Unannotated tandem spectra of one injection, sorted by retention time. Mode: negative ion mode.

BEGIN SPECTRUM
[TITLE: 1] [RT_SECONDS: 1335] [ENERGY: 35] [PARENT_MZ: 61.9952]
Product m/z & rel. int. \\
61.987 & 100 \\
61.995 & 23 \\
END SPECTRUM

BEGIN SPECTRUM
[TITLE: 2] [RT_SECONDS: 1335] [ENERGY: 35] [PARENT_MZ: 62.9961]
Product m/z & rel. int. \\
62.996 & 100 \\
END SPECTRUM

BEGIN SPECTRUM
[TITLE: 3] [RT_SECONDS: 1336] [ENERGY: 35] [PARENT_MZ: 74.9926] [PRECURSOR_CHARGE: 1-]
Product m/z & rel. int. \\
59.966 & 1 \\
74.993 & 100 \\
END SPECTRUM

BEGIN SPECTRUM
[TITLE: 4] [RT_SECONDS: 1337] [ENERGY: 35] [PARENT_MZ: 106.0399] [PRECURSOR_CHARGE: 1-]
Product m/z & rel. int. \\
64.018 & 13 \\
65.013 & 20 \\
79.029 & 1 \\
106.040 & 100 \\
END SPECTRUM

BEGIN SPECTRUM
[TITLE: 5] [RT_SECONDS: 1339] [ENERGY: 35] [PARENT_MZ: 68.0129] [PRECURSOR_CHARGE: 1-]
Product m/z & rel. int. \\
50.002 & 72 \\
65.997 & 3 \\
68.013 & 100 \\
END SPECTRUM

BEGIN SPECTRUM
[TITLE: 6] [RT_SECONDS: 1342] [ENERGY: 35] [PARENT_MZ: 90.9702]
Product m/z & rel. int. \\
50.002 & 36 \\
59.966 & 3 \\
64.018 & 4 \\
74.990 & 26 \\
90.970 & 100 \\
END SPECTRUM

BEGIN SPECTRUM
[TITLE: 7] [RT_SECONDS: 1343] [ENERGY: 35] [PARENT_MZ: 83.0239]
Product m/z & rel. int. \\
65.013 & 4 \\
65.997 & 1 \\
68.000 & 2 \\
69.067 & 1 \\
83.024 & 100 \\
END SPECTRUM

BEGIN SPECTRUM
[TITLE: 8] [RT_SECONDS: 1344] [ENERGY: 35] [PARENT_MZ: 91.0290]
Product m/z & rel. int. \\
50.002 & 43 \\
59.966 & 1 \\
64.005 & 2 \\
64.018 & 5 \\
74.990 & 23 \\
91.029 & 100 \\
END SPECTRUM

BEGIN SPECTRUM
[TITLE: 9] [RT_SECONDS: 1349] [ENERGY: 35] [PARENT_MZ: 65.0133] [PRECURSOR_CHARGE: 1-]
Product m/z & rel. int. \\
64.005 & 5 \\
65.013 & 100 \\
END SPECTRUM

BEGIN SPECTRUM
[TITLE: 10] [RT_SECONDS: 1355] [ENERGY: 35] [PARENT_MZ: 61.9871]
Product m/z & rel. int. \\
61.987 & 100 \\
61.995 & 23 \\
END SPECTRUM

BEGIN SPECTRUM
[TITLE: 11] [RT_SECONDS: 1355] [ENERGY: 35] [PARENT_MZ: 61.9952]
Product m/z & rel. int. \\
61.987 & 100 \\
61.995 & 21 \\
END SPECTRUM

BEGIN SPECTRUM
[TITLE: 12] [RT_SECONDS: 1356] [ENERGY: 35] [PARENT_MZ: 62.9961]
Product m/z & rel. int. \\
58.986 & 1 \\
62.996 & 100 \\
END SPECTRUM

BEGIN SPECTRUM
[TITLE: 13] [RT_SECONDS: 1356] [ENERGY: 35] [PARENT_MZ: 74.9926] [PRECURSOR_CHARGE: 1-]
Product m/z & rel. int. \\
59.966 & 1 \\
74.993 & 100 \\
END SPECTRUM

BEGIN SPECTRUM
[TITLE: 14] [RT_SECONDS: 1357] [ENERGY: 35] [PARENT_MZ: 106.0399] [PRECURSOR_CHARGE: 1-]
Product m/z & rel. int. \\
59.085 & 1 \\
62.967 & 1 \\
64.018 & 13 \\
65.013 & 17 \\
65.997 & 1 \\
79.029 & 1 \\
106.040 & 100 \\
END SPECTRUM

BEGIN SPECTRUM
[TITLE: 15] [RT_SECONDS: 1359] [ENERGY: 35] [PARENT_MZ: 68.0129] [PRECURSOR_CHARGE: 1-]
Product m/z & rel. int. \\
50.002 & 73 \\
65.997 & 2 \\
68.013 & 100 \\
END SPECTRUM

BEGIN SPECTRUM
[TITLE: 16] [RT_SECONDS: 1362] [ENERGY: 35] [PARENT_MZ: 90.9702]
Product m/z & rel. int. \\
50.002 & 38 \\
59.966 & 2 \\
64.018 & 5 \\
65.013 & 2 \\
73.927 & 1 \\
74.055 & 1 \\
74.990 & 24 \\
90.970 & 100 \\
END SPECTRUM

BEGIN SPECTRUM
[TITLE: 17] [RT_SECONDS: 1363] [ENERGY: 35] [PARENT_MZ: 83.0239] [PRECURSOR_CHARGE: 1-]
Product m/z & rel. int. \\
51.988 & 1 \\
65.013 & 3 \\
65.997 & 1 \\
68.000 & 2 \\
76.062 & 1 \\
83.024 & 100 \\
END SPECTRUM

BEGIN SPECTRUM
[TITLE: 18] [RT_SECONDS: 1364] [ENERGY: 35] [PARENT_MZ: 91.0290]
Product m/z & rel. int. \\
50.002 & 44 \\
59.013 & 1 \\
59.966 & 3 \\
64.006 & 1 \\
64.018 & 5 \\
65.013 & 1 \\
74.990 & 23 \\
77.930 & 1 \\
89.002 & 1 \\
91.029 & 100 \\
END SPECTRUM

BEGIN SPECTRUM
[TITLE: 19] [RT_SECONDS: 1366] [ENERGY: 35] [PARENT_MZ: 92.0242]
Product m/z & rel. int. \\
50.002 & 8 \\
64.006 & 3 \\
65.013 & 100 \\
75.989 & 3 \\
92.024 & 41 \\
END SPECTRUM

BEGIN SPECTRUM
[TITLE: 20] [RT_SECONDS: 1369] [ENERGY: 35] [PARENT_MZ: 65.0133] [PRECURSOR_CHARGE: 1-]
Product m/z & rel. int. \\
64.005 & 5 \\
65.013 & 100 \\
END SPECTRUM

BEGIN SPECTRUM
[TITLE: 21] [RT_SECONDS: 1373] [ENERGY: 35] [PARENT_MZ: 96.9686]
Product m/z & rel. int. \\
73.876 & 8 \\
78.958 & 100 \\
78.966 & 46 \\
END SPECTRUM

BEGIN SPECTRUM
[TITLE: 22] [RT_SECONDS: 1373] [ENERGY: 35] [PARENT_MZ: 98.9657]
Product m/z & rel. int. \\
64.898 & 100 \\
72.030 & 96 \\
91.098 & 91 \\
END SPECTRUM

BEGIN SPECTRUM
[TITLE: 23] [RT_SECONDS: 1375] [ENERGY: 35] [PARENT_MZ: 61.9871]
Product m/z & rel. int. \\
61.987 & 100 \\
61.995 & 24 \\
END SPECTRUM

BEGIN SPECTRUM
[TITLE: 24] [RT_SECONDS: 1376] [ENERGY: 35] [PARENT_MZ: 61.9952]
Product m/z & rel. int. \\
61.987 & 100 \\
61.995 & 23 \\
END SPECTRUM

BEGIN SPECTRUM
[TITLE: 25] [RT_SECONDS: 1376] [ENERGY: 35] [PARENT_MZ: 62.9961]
Product m/z & rel. int. \\
62.996 & 100 \\
END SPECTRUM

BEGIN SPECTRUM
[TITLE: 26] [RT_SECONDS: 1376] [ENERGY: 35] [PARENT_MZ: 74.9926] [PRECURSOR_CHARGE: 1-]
Product m/z & rel. int. \\
59.966 & 1 \\
74.993 & 100 \\
END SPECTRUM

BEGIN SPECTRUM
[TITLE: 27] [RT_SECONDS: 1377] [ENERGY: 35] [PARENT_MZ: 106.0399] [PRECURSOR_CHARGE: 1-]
Product m/z & rel. int. \\
64.018 & 13 \\
65.013 & 20 \\
79.029 & 1 \\
106.040 & 100 \\
END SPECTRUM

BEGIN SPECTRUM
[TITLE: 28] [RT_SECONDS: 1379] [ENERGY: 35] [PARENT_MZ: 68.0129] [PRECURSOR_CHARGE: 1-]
Product m/z & rel. int. \\
50.002 & 73 \\
65.997 & 4 \\
68.013 & 100 \\
END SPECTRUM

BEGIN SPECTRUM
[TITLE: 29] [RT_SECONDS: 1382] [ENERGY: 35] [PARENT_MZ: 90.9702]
Product m/z & rel. int. \\
50.002 & 29 \\
59.966 & 1 \\
64.005 & 2 \\
64.018 & 4 \\
65.013 & 2 \\
65.911 & 1 \\
74.990 & 16 \\
82.113 & 1 \\
90.970 & 100 \\
END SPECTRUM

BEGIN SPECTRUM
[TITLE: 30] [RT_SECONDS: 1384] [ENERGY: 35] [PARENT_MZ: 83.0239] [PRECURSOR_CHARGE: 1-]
Product m/z & rel. int. \\
56.000 & 1 \\
60.053 & 1 \\
65.013 & 4 \\
65.949 & 1 \\
65.997 & 1 \\
68.000 & 2 \\
83.024 & 100 \\
END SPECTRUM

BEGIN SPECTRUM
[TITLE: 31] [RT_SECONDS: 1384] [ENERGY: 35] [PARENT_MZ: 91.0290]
Product m/z & rel. int. \\
50.002 & 46 \\
55.961 & 1 \\
59.966 & 3 \\
60.963 & 1 \\
64.006 & 2 \\
64.018 & 5 \\
65.013 & 2 \\
74.990 & 22 \\
91.029 & 100 \\
END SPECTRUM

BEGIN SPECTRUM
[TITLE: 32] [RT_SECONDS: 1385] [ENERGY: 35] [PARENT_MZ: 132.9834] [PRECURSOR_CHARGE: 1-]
Product m/z & rel. int. \\
61.083 & 1 \\
63.887 & 1 \\
65.013 & 3 \\
74.993 & 9 \\
82.040 & 2 \\
91.029 & 4 \\
92.990 & 1 \\
95.045 & 2 \\
105.045 & 2 \\
106.040 & 6 \\
132.983 & 100 \\
END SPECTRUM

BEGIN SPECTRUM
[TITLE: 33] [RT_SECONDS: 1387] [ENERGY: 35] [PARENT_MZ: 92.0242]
Product m/z & rel. int. \\
50.002 & 7 \\
65.013 & 100 \\
75.989 & 2 \\
92.024 & 36 \\
END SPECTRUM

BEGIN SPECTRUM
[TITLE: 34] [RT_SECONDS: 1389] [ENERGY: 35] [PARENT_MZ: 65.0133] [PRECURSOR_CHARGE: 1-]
Product m/z & rel. int. \\
64.005 & 5 \\
65.013 & 100 \\
END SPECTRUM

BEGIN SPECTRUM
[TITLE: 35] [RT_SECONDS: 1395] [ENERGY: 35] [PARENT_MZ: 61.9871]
Product m/z & rel. int. \\
61.987 & 100 \\
61.995 & 28 \\
END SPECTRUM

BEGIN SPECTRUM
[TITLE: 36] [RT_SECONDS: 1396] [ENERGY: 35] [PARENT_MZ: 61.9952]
Product m/z & rel. int. \\
60.992 & 1 \\
61.987 & 100 \\
61.995 & 29 \\
END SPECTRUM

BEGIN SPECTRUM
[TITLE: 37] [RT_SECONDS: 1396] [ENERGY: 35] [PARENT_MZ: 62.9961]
Product m/z & rel. int. \\
60.992 & 1 \\
62.996 & 100 \\
END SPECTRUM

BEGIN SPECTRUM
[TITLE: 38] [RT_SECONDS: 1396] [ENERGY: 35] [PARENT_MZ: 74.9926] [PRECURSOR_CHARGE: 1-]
Product m/z & rel. int. \\
74.993 & 100 \\
END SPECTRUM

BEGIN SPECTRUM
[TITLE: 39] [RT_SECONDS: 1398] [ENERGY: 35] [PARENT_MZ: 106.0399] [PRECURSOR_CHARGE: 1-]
Product m/z & rel. int. \\
64.018 & 13 \\
65.013 & 19 \\
79.029 & 2 \\
106.040 & 100 \\
END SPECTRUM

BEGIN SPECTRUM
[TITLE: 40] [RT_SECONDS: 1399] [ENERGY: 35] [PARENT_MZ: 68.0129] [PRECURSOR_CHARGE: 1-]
Product m/z & rel. int. \\
50.002 & 70 \\
65.997 & 4 \\
68.013 & 100 \\
END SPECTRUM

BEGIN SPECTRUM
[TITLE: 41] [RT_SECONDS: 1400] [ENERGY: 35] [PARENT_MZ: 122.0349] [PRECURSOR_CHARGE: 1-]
Product m/z & rel. int. \\
65.013 & 15 \\
67.029 & 8 \\
79.029 & 48 \\
82.016 & 32 \\
84.000 & 7 \\
86.094 & 7 \\
89.017 & 6 \\
92.024 & 7 \\
95.024 & 17 \\
106.890 & 8 \\
122.035 & 100 \\
END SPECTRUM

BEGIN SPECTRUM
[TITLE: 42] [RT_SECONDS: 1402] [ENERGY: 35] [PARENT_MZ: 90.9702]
Product m/z & rel. int. \\
50.002 & 26 \\
59.964 & 1 \\
59.966 & 2 \\
64.018 & 2 \\
65.013 & 2 \\
65.988 & 1 \\
69.071 & 1 \\
74.990 & 16 \\
76.076 & 1 \\
90.970 & 100 \\
END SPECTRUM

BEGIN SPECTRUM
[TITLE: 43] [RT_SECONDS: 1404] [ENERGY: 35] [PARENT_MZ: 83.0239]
Product m/z & rel. int. \\
56.000 & 1 \\
64.974 & 1 \\
65.013 & 4 \\
65.997 & 2 \\
68.000 & 2 \\
83.024 & 100 \\
END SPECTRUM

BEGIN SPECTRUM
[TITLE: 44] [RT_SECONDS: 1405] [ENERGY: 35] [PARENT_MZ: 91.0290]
Product m/z & rel. int. \\
50.002 & 41 \\
59.966 & 3 \\
64.018 & 5 \\
65.013 & 2 \\
74.990 & 32 \\
91.029 & 100 \\
END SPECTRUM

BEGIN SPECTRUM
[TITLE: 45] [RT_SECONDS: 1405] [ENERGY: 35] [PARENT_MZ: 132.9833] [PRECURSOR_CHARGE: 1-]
Product m/z & rel. int. \\
65.013 & 2 \\
65.901 & 1 \\
66.057 & 1 \\
70.084 & 1 \\
74.993 & 9 \\
82.040 & 1 \\
91.029 & 5 \\
105.045 & 1 \\
106.040 & 4 \\
122.963 & 1 \\
132.983 & 100 \\
END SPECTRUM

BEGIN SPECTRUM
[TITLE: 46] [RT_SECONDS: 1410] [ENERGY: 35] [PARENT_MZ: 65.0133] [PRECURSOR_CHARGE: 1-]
Product m/z & rel. int. \\
64.006 & 4 \\
64.986 & 1 \\
65.013 & 100 \\
65.041 & 1 \\
END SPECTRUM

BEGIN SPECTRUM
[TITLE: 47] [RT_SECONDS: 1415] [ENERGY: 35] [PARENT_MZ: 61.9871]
Product m/z & rel. int. \\
61.987 & 100 \\
61.995 & 28 \\
END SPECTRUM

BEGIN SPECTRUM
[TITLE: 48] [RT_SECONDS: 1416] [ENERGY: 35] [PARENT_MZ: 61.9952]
Product m/z & rel. int. \\
61.987 & 100 \\
61.995 & 29 \\
END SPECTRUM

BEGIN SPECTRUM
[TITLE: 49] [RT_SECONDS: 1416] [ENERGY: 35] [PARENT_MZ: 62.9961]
Product m/z & rel. int. \\
52.075 & 1 \\
54.898 & 1 \\
62.996 & 100 \\
END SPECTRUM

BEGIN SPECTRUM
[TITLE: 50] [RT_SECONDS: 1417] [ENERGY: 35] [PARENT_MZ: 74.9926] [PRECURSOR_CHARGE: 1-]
Product m/z & rel. int. \\
74.993 & 100 \\
END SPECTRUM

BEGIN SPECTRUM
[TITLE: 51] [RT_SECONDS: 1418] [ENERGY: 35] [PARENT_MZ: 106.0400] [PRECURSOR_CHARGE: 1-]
Product m/z & rel. int. \\
54.063 & 1 \\
64.018 & 12 \\
65.013 & 19 \\
65.938 & 1 \\
79.029 & 2 \\
106.040 & 100 \\
END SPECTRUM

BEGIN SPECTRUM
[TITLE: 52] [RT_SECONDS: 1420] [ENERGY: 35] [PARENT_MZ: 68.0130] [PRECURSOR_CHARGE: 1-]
Product m/z & rel. int. \\
50.002 & 74 \\
65.997 & 4 \\
68.013 & 100 \\
END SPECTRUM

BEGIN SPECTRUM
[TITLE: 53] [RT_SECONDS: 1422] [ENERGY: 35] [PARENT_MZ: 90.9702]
Product m/z & rel. int. \\
50.002 & 21 \\
59.966 & 1 \\
64.018 & 1 \\
74.990 & 14 \\
90.970 & 100 \\
END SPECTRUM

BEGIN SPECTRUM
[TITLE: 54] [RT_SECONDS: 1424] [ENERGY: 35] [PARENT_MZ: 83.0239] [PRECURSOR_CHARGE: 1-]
Product m/z & rel. int. \\
56.000 & 1 \\
60.951 & 1 \\
65.013 & 5 \\
65.961 & 1 \\
65.997 & 2 \\
68.000 & 2 \\
83.024 & 100 \\
END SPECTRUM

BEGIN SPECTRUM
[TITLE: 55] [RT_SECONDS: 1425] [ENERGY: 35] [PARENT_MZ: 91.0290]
Product m/z & rel. int. \\
50.002 & 47 \\
59.966 & 4 \\
61.031 & 2 \\
64.018 & 5 \\
65.928 & 2 \\
65.942 & 2 \\
65.968 & 2 \\
66.042 & 2 \\
73.071 & 2 \\
74.990 & 33 \\
80.053 & 2 \\
91.029 & 100 \\
END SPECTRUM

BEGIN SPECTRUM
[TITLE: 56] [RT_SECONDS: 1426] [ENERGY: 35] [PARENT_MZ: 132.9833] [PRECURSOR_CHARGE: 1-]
Product m/z & rel. int. \\
60.977 & 1 \\
65.013 & 2 \\
74.993 & 9 \\
91.029 & 3 \\
106.040 & 2 \\
132.983 & 100 \\
END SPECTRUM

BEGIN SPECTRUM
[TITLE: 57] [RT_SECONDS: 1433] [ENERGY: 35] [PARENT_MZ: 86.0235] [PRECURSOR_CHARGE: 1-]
Product m/z & rel. int. \\
60.450 & 4 \\
60.514 & 5 \\
62.710 & 5 \\
63.381 & 4 \\
65.621 & 5 \\
78.249 & 4 \\
79.402 & 4 \\
80.002 & 4 \\
84.144 & 5 \\
86.024 & 100 \\
END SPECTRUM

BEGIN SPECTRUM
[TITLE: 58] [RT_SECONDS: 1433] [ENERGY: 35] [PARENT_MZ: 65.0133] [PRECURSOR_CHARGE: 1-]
Product m/z & rel. int. \\
64.005 & 4 \\
65.013 & 100 \\
END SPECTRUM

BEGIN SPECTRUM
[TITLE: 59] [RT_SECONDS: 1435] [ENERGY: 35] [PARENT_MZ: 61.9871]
Product m/z & rel. int. \\
61.987 & 100 \\
61.995 & 33 \\
END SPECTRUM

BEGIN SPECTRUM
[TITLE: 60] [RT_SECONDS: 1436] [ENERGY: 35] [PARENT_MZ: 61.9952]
Product m/z & rel. int. \\
61.961 & 1 \\
61.987 & 100 \\
61.995 & 32 \\
END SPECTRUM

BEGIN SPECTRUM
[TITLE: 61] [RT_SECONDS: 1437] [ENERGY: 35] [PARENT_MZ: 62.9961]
Product m/z & rel. int. \\
55.916 & 1 \\
62.996 & 100 \\
END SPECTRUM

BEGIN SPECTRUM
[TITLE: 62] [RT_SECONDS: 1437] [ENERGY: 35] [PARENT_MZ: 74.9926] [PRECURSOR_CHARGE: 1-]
Product m/z & rel. int. \\
74.993 & 100 \\
END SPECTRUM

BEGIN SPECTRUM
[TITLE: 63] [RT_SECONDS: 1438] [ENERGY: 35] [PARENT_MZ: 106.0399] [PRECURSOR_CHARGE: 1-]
Product m/z & rel. int. \\
64.018 & 12 \\
65.013 & 21 \\
65.997 & 2 \\
77.049 & 1 \\
79.029 & 2 \\
106.040 & 100 \\
END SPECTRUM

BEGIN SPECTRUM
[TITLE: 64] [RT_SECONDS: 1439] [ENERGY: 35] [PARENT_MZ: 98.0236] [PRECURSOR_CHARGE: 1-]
Product m/z & rel. int. \\
52.033 & 4 \\
55.997 & 4 \\
66.009 & 7 \\
80.013 & 9 \\
80.979 & 4 \\
98.024 & 100 \\
END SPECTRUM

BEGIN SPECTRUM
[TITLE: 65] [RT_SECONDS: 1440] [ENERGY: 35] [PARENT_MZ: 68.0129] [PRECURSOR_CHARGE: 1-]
Product m/z & rel. int. \\
50.002 & 70 \\
65.997 & 4 \\
68.013 & 100 \\
END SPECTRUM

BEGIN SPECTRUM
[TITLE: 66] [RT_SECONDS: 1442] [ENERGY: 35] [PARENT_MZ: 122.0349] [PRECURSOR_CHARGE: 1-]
Product m/z & rel. int. \\
60.012 & 4 \\
65.013 & 10 \\
66.056 & 5 \\
67.029 & 6 \\
79.029 & 52 \\
82.016 & 40 \\
91.956 & 5 \\
92.024 & 9 \\
94.029 & 6 \\
95.024 & 14 \\
120.134 & 5 \\
122.035 & 100 \\
END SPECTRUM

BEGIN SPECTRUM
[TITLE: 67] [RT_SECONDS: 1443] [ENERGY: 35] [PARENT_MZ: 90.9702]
Product m/z & rel. int. \\
50.002 & 26 \\
59.013 & 1 \\
59.966 & 2 \\
64.018 & 2 \\
74.990 & 15 \\
80.947 & 1 \\
90.970 & 100 \\
END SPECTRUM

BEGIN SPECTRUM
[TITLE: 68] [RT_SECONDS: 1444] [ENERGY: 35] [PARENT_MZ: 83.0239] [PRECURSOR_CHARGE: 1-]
Product m/z & rel. int. \\
65.013 & 5 \\
65.997 & 2 \\
68.000 & 2 \\
83.024 & 100 \\
END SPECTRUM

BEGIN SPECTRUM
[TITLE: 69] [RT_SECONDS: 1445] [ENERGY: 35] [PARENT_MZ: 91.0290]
Product m/z & rel. int. \\
50.002 & 43 \\
59.013 & 2 \\
59.966 & 2 \\
64.006 & 2 \\
64.018 & 4 \\
70.981 & 1 \\
74.876 & 1 \\
74.990 & 23 \\
78.962 & 1 \\
84.991 & 1 \\
91.029 & 100 \\
END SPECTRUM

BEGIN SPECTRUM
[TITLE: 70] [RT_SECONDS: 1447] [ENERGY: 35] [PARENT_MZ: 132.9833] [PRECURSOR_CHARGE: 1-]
Product m/z & rel. int. \\
50.077 & 1 \\
56.990 & 1 \\
65.013 & 3 \\
74.993 & 8 \\
91.029 & 5 \\
106.040 & 2 \\
132.983 & 100 \\
END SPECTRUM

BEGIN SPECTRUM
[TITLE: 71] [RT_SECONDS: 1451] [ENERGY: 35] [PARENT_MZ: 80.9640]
Product m/z & rel. int. \\
64.018 & 1 \\
64.976 & 1 \\
65.013 & 4 \\
70.921 & 1 \\
80.964 & 100 \\
END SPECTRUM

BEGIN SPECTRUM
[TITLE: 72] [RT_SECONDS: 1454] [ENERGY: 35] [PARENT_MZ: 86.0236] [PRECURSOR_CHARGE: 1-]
Product m/z & rel. int. \\
58.010 & 4 \\
59.013 & 6 \\
86.024 & 100 \\
END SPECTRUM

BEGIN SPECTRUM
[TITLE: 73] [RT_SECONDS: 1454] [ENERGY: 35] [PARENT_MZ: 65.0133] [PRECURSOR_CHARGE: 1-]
Product m/z & rel. int. \\
64.006 & 5 \\
65.013 & 100 \\
END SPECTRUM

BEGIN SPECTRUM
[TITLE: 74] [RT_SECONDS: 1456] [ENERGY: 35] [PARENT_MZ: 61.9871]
Product m/z & rel. int. \\
60.992 & 1 \\
61.987 & 100 \\
61.995 & 36 \\
END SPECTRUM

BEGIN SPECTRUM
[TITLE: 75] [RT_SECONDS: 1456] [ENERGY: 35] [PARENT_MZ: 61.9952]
Product m/z & rel. int. \\
60.992 & 1 \\
61.987 & 100 \\
61.995 & 36 \\
END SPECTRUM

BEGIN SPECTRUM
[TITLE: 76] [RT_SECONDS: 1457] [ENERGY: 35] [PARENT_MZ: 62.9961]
Product m/z & rel. int. \\
62.996 & 100 \\
END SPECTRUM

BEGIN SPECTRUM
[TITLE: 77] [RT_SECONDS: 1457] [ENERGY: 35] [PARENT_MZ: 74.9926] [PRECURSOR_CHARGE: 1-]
Product m/z & rel. int. \\
72.992 & 1 \\
74.993 & 100 \\
END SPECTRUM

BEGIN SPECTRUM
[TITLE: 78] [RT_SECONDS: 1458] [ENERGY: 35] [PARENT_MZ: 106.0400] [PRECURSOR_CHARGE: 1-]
Product m/z & rel. int. \\
54.051 & 1 \\
64.018 & 15 \\
65.013 & 20 \\
79.029 & 2 \\
98.971 & 1 \\
106.040 & 100 \\
END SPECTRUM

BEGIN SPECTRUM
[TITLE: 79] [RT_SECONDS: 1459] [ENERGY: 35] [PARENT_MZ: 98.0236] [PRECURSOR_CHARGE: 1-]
Product m/z & rel. int. \\
70.029 & 5 \\
80.013 & 11 \\
91.054 & 4 \\
98.024 & 100 \\
END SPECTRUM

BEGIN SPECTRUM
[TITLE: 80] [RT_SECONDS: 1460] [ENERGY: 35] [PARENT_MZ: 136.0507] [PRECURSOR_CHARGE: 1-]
Product m/z & rel. int. \\
65.013 & 20 \\
65.997 & 33 \\
95.024 & 29 \\
96.032 & 43 \\
106.040 & 38 \\
109.040 & 25 \\
109.941 & 30 \\
115.044 & 20 \\
118.040 & 31 \\
130.022 & 20 \\
136.051 & 100 \\
END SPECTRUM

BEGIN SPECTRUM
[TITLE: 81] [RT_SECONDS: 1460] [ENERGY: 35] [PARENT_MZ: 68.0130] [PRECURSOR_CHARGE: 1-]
Product m/z & rel. int. \\
50.002 & 68 \\
65.997 & 3 \\
68.013 & 100 \\
END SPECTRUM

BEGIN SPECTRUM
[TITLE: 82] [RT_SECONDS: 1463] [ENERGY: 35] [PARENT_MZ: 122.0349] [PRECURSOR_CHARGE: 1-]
Product m/z & rel. int. \\
65.013 & 8 \\
73.106 & 5 \\
79.029 & 44 \\
82.016 & 29 \\
87.863 & 4 \\
92.024 & 6 \\
94.029 & 7 \\
95.024 & 10 \\
114.082 & 5 \\
122.035 & 100 \\
END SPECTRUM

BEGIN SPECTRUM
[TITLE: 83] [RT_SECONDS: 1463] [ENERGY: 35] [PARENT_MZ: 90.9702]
Product m/z & rel. int. \\
50.002 & 28 \\
59.013 & 1 \\
59.966 & 1 \\
64.006 & 1 \\
64.018 & 3 \\
65.018 & 1 \\
74.906 & 1 \\
74.990 & 14 \\
90.970 & 100 \\
END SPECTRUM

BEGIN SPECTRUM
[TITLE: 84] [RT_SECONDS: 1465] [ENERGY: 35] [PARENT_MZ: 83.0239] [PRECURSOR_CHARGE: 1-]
Product m/z & rel. int. \\
65.013 & 7 \\
65.997 & 1 \\
68.000 & 2 \\
83.024 & 100 \\
END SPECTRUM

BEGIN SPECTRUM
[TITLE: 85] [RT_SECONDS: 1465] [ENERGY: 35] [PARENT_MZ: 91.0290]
Product m/z & rel. int. \\
50.002 & 40 \\
59.966 & 3 \\
64.018 & 7 \\
74.990 & 22 \\
75.961 & 1 \\
91.029 & 100 \\
END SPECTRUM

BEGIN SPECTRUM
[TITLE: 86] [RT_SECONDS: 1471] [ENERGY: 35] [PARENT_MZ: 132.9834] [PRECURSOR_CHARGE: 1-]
Product m/z & rel. int. \\
65.013 & 2 \\
70.925 & 2 \\
74.993 & 9 \\
80.096 & 2 \\
91.029 & 4 \\
106.040 & 3 \\
108.070 & 1 \\
109.124 & 2 \\
132.983 & 100 \\
END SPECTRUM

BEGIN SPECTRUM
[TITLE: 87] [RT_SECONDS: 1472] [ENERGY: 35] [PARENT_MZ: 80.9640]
Product m/z & rel. int. \\
55.967 & 1 \\
64.018 & 2 \\
65.013 & 4 \\
80.964 & 100 \\
END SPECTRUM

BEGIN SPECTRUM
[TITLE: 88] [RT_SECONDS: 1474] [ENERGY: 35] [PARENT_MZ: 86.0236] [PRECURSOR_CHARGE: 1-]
Product m/z & rel. int. \\
53.305 & 5 \\
55.099 & 4 \\
60.401 & 4 \\
63.491 & 4 \\
63.701 & 4 \\
64.368 & 4 \\
65.242 & 5 \\
65.288 & 4 \\
67.256 & 5 \\
67.765 & 4 \\
68.013 & 4 \\
70.125 & 5 \\
77.007 & 4 \\
86.024 & 100 \\
END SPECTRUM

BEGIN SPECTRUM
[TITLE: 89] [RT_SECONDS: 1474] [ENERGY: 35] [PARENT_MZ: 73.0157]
Product m/z & rel. int. \\
65.736 & 10 \\
66.837 & 10 \\
73.016 & 100 \\
END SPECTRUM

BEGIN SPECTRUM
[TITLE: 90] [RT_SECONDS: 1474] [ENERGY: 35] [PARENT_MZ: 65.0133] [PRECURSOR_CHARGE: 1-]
Product m/z & rel. int. \\
64.006 & 4 \\
65.013 & 100 \\
END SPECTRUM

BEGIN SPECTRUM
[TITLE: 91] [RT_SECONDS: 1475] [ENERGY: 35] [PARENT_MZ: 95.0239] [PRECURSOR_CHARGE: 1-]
Product m/z & rel. int. \\
50.002 & 4 \\
67.029 & 4 \\
68.013 & 18 \\
76.969 & 100 \\
95.024 & 22 \\
END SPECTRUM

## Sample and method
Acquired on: Q Exactive
Run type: pooled QC
Method: data-dependent acquisition, negative mode, collision energy 35
Sample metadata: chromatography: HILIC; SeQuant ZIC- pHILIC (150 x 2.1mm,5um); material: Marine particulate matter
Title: Homarine catabolism: Isotope-tracing metabolomics experiments for cruise TN397
